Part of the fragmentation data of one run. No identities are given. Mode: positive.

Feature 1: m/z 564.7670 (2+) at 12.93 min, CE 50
# mz  int
127.0865  195
157.1084  164
170.1236  155
171.0758  205
187.1074  221
228.4071  999
271.6710  176
468.6965  186

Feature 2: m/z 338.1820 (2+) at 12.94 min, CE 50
# mz  int
84.0809  52
97.0761  113
98.0600  131
107.0489  94
110.0602  83
112.0868  582
115.0865  79
116.0702  189
123.0440  52
130.0974  93
136.0755  333
140.0813  164
156.0660  66
157.1082  104
158.0921  193
175.1188  970
228.4264  127
278.1491  128
279.1334  170
304.1301  56
321.1556  540
338.1823  999

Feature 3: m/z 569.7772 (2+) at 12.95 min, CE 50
# mz  int
125.2141  119
127.0867  259
129.1020  156
143.0817  141
171.0779  128
228.4115  999
603.1973  117

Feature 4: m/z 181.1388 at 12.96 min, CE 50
# mz  int
61.0588  308
74.0784  999
76.0939  39
121.0872  183
135.1140  86
164.1121  46
181.1390  95

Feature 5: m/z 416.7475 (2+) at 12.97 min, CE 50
# mz  int
101.7427  314
113.8595  387
129.1034  382
138.7765  337
153.1709  329
160.4495  372
173.1285  862
183.1294  338
191.2697  369
228.4165  999
286.6606  317
399.2189  451

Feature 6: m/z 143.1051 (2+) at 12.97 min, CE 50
# mz  int
59.3467  205
65.0604  320
68.1663  162
70.0650  642
72.4954  205
78.5657  355
80.1497  218
86.0965  277
92.5633  455
112.0869  325
114.7749  198
134.5908  266
167.4669  195
228.4175  999

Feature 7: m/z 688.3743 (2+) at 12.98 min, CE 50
# mz  int
143.0816  244
183.1145  160
228.4272  999
442.1791  135
601.1925  167
603.3156  200

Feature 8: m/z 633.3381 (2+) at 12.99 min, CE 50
# mz  int
138.0976  128
161.3291  125
228.4139  999
228.4628  301
290.2029  128
352.5657  141
853.4484  136

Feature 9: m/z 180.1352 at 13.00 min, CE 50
# mz  int
44.9200  50
60.0555  67
61.0588  614
73.0750  999
74.0783  667
120.0841  220
134.1115  125
180.1355  150

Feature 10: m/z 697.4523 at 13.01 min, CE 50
# mz  int
116.0702  84
155.9173  67
175.1188  999
393.1519  68
519.6713  72

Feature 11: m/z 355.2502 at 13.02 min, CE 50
# mz  int
61.0592  557
74.0786  999
127.0346  460
181.1397  717
225.0146  570
271.8143  501

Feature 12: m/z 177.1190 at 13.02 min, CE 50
# mz  int
60.0555  366
61.0525  58
61.0586  57
70.0650  999
71.0682  340
72.0718  155
72.0806  34
117.0739  50
118.0751  151
130.0979  44
132.1028  39
160.0977  45

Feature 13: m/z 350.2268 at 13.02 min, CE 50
# mz  int
60.0555  398
70.0652  999
71.0679  356
175.1187  766
176.1221  673
222.9098  354

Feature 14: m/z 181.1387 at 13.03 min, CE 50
# mz  int
61.0589  335
74.0784  999
76.0941  43
121.0872  179
135.1141  91
164.1120  49
181.1390  115

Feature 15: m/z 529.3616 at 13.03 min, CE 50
# mz  int
59.7961  177
61.1263  151
70.0652  210
127.9041  173
132.1532  169
228.4181  999

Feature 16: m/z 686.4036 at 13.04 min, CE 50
# mz  int
95.0528  340
175.1186  388
338.1827  999
429.2382  327
464.8866  312

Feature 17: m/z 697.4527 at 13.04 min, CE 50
# mz  int
86.0603  477
175.1190  999
192.9921  456
218.2074  444
442.7438  481

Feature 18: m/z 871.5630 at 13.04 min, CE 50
# mz  int
94.6493  128
126.2582  139
126.8352  155
175.1188  539
228.3022  144
228.3542  182
228.4025  999
228.4501  730
228.4966  226

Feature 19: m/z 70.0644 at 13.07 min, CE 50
# mz  int
41.0385  7
43.0541  10
68.0493  7
70.0650  999

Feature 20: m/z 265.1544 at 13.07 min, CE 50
# mz  int
70.0652  344
72.0807  621
120.0810  999
229.1469  174

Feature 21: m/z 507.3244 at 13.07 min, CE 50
# mz  int
78.2586  335
123.5799  378
228.4083  999
242.5441  359
330.6391  311

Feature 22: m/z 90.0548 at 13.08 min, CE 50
# mz  int
44.0494  999
90.0550  42

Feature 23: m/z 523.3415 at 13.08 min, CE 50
# mz  int
65.9823  217
70.0651  484
77.0623  253
82.0233  228
118.9505  274
175.1189  999

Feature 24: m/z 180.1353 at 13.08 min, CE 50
# mz  int
61.0589  386
73.0750  999
74.0784  857
120.0841  211
134.1108  100
180.1356  210

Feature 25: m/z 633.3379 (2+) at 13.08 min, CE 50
# mz  int
143.1172  329
161.3964  338
167.6868  315
228.4032  945
228.4338  999
267.0950  298
342.5044  273
356.7143  317
364.4903  320
405.2235  655
408.0249  290
556.3452  323
633.3399  626
918.4382  378
1050.2936  338
1099.4362  335

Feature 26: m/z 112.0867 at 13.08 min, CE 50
# mz  int
70.0650  992
84.0805  292
95.0604  999
112.0863  900

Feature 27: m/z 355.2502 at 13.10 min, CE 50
# mz  int
55.7157  324
60.8782  323
70.6463  303
83.5538  300
131.1898  278
145.3346  293
228.4125  999
235.0912  321

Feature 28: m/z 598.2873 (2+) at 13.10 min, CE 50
# mz  int
169.2117  447
171.0763  496
228.4095  550
237.7689  455
249.7367  442
258.2621  425
419.9356  448
428.1997  619
758.3458  999

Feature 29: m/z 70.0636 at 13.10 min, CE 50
# mz  int
41.0384  5
43.0541  9
70.0650  999

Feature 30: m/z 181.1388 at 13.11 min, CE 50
# mz  int
61.0589  300
74.0784  999
76.0941  50
121.0872  174
135.1142  82
164.1122  39
181.1387  120

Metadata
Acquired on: Thermo Orbitrap Exploris 240
This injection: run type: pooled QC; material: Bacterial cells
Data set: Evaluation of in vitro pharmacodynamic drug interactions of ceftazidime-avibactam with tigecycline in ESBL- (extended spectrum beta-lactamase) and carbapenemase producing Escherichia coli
